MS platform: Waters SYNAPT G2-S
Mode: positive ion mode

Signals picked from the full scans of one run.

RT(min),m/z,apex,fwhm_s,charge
10.03,859.710,4.1e2,11,1
10.03,354.285,4.1e2,11,-
10.03,864.672,4.0e2,19,-
10.03,799.671,4.0e2,13,-
10.03,898.772,3.9e2,19,-
10.03,703.549,3.9e2,8,-
10.04,549.411,1.1e3,15,-
10.04,689.531,4.5e2,18,-
10.04,817.664,4.0e2,25,-
10.06,495.353,5.3e2,9,-
10.06,815.643,4.0e2,17,-
10.06,818.676,3.9e2,14,-
10.08,509.322,8.8e2,23,-
10.08,414.272,6.2e2,6,-
10.08,489.289,6.0e2,21,-
10.08,326.378,6.0e2,5,-
10.08,605.401,5.6e2,4,-
10.08,621.373,5.4e2,6,1
10.10,466.533,9.9e2,3,-
10.10,311.294,4.7e2,5,-
10.10,391.341,4.5e2,9,-
10.10,793.581,3.9e2,10,-
10.11,258.278,5.2e2,20,-
10.13,473.398,1.5e3,7,1
10.13,584.471,8.8e2,7,-
10.13,540.445,7.9e2,9,1
10.13,496.418,5.9e2,9,1
10.13,768.704,4.2e2,40,-
10.15,511.352,1.2e3,9,1
10.15,628.497,5.4e2,8,-
10.16,338.341,4.8e3,4,-
10.16,593.415,4.4e2,19,-
10.16,435.366,3.8e2,6,-
10.18,568.932,4.2e2,9,2
10.18,517.335,4.0e2,32,-
10.18,838.777,3.8e2,35,-
10.20,577.444,2.1e3,9,2
10.20,696.647,1.9e3,9,1
10.20,792.581,8.0e2,9,-
10.22,770.550,1.4e3,7,-
10.22,682.505,6.2e2,7,-
10.25,725.518,4.8e3,4,-
10.25,747.532,2.8e3,5,-
10.25,612.552,1.7e3,4,-
10.25,871.704,6.2e2,6,-
10.25,748.545,6.2e2,10,-
10.25,797.737,5.0e2,6,-
10.25,566.389,3.9e2,24,-
10.26,703.505,6.0e3,5,2
10.28,681.492,7.2e3,4,2
10.28,462.293,5.8e2,10,-
10.28,312.325,5.5e2,8,-
10.30,919.699,4.2e2,19,-
10.30,820.740,3.9e2,25,-
10.31,669.943,5.3e2,3,-
10.33,684.200,1.4e3,13,1
10.33,420.343,1.1e3,4,1
10.33,436.317,6.9e2,4,-
10.33,666.638,5.8e2,9,1
10.33,814.582,4.1e2,17,-
10.35,859.610,1.4e3,8,1
10.35,689.486,4.0e2,16,-
10.35,523.342,3.8e2,7,-
10.36,584.924,1.6e3,6,-
10.38,562.913,1.8e3,4,2
10.40,441.296,7.5e3,16,1
10.40,859.603,9.2e2,15,-
10.40,522.596,5.5e2,5,-
10.40,815.655,4.9e2,8,-
10.40,760.218,4.3e2,10,-
10.40,820.730,3.9e2,13,-
10.42,540.900,2.6e3,4,2
10.42,803.648,5.7e2,11,-
10.42,550.340,4.8e2,16,-
10.43,518.887,3.8e3,4,2
10.43,606.465,2.3e3,9,2
10.43,733.517,4.3e2,14,-
10.43,1046.757,4.3e2,8,-
10.45,457.270,6.8e3,17,1
10.45,505.387,6.1e3,4,2
10.45,496.873,4.8e3,4,2
10.45,992.744,1.9e3,4,-
10.45,284.330,5.9e2,28,-
10.45,814.590,4.3e2,14,-
10.45,577.340,3.8e2,11,-
10.47,948.718,3.8e3,5,1
10.47,1002.728,1.0e3,8,1
10.47,606.965,9.7e2,8,2
10.47,505.182,6.1e2,29,-
10.47,598.452,4.0e2,8,-
10.49,904.691,2.9e3,4,1
10.49,682.508,5.6e2,11,-
10.49,770.563,4.0e2,28,-
10.51,860.665,5.5e3,4,-
10.51,958.699,2.1e3,7,1
10.51,758.220,1.2e3,20,1
10.51,824.766,7.2e2,29,1
10.51,419.314,5.9e2,19,-
10.51,481.472,5.5e2,9,-
10.51,871.706,5.2e2,7,-
10.51,395.203,4.9e2,27,-
10.51,793.592,4.5e2,30,-
10.51,443.303,4.4e2,18,-
10.51,663.454,4.1e2,18,-
10.51,851.783,3.8e2,24,-
10.53,542.562,7.1e2,7,-
10.53,857.689,5.9e2,5,-
10.53,841.669,4.5e2,15,-
10.53,935.608,4.0e2,6,-
10.53,902.813,4.0e2,31,-
10.53,794.716,3.8e2,10,-
10.55,816.638,5.0e3,4,1
10.55,914.676,4.4e3,9,1
10.55,447.402,1.1e3,5,1
10.57,772.613,3.9e3,3,1
10.57,401.239,5.6e2,21,-
10.57,964.768,3.8e2,16,-
10.58,759.219,7.8e2,25,-
10.58,891.582,6.0e2,10,1
10.58,613.177,4.8e2,8,1
10.60,870.650,5.2e3,8,1
10.60,728.586,3.4e3,4,1
10.60,489.208,6.4e2,45,-
10.60,689.489,5.0e2,7,-
10.60,829.662,4.4e2,13,-
10.60,434.360,4.0e2,4,-
10.60,719.533,3.8e2,8,-
10.62,610.183,3.6e3,7,1
10.62,684.560,2.7e3,4,1
10.62,760.221,7.5e2,16,1
10.62,471.290,4.7e2,12,-
10.63,640.534,2.4e3,3,-
10.63,847.552,1.3e3,9,1
10.63,719.517,5.9e2,12,-
10.65,826.623,6.7e3,10,1
10.65,792.595,5.1e2,6,-
10.65,831.579,4.4e2,10,-
10.67,488.393,6.7e3,4,1
10.67,596.509,1.7e3,4,-
10.67,964.716,1.4e3,5,-
10.67,761.216,5.2e2,13,-
10.67,911.661,3.9e2,7,-
10.69,552.482,1.2e3,4,-
10.69,898.782,4.4e2,24,-
10.70,803.524,1.2e3,7,1
10.70,447.404,1.1e3,3,-
10.70,508.456,1.0e3,4,-
10.70,720.527,5.9e2,24,-
10.70,539.382,4.2e2,12,-
10.72,782.596,7.6e3,11,1
10.72,635.486,2.2e3,9,2
10.72,760.509,5.7e2,7,-
10.72,587.547,5.1e2,14,1
10.72,787.552,4.9e2,8,-
10.74,743.526,8.6e2,10,1
10.74,803.534,6.2e2,7,1
10.75,471.285,7.2e2,14,1
10.75,726.532,6.1e2,10,-
10.75,455.348,5.6e2,6,-
10.75,455.312,5.5e2,18,-
10.75,770.555,4.6e2,20,-
10.78,738.570,8.1e3,10,1
10.78,759.500,1.7e3,8,1
10.78,716.478,1.0e3,11,-
10.78,857.697,6.1e2,15,-
10.78,864.594,4.7e2,13,-
10.78,517.334,4.2e2,22,-
10.78,721.531,4.1e2,15,-
10.80,699.499,1.3e3,8,-
10.80,745.537,5.3e2,14,-
10.80,758.211,4.8e2,14,-
10.82,719.520,8.6e2,15,-
10.82,489.289,4.9e2,12,-
10.83,698.591,6.0e2,16,-
10.83,815.705,3.8e2,24,-
10.85,671.450,1.2e3,7,1
10.85,703.544,5.0e2,52,-
10.87,694.544,4.7e3,9,1
10.87,715.474,1.6e3,10,-
10.87,884.660,1.3e3,3,-
10.87,655.474,1.1e3,10,1
10.87,227.200,1.0e3,20,-
10.87,677.434,8.7e2,4,-
10.87,656.486,5.5e2,9,-
10.89,494.565,2.3e3,5,1
10.89,522.471,5.0e2,8,-
10.89,523.471,4.3e2,16,-
10.90,650.518,1.2e3,11,1
10.90,703.451,7.6e2,7,-
10.90,682.511,7.4e2,14,1
10.90,871.708,3.9e2,6,-
10.94,611.445,6.7e2,10,-
10.94,841.660,6.4e2,6,1
10.94,876.797,5.6e2,9,-
10.94,557.406,4.4e2,23,-
10.94,431.348,4.2e2,4,-
10.94,801.696,3.9e2,13,-
10.95,840.644,1.4e3,5,1
10.95,279.093,1.4e3,259,-
10.95,846.700,4.9e2,35,-
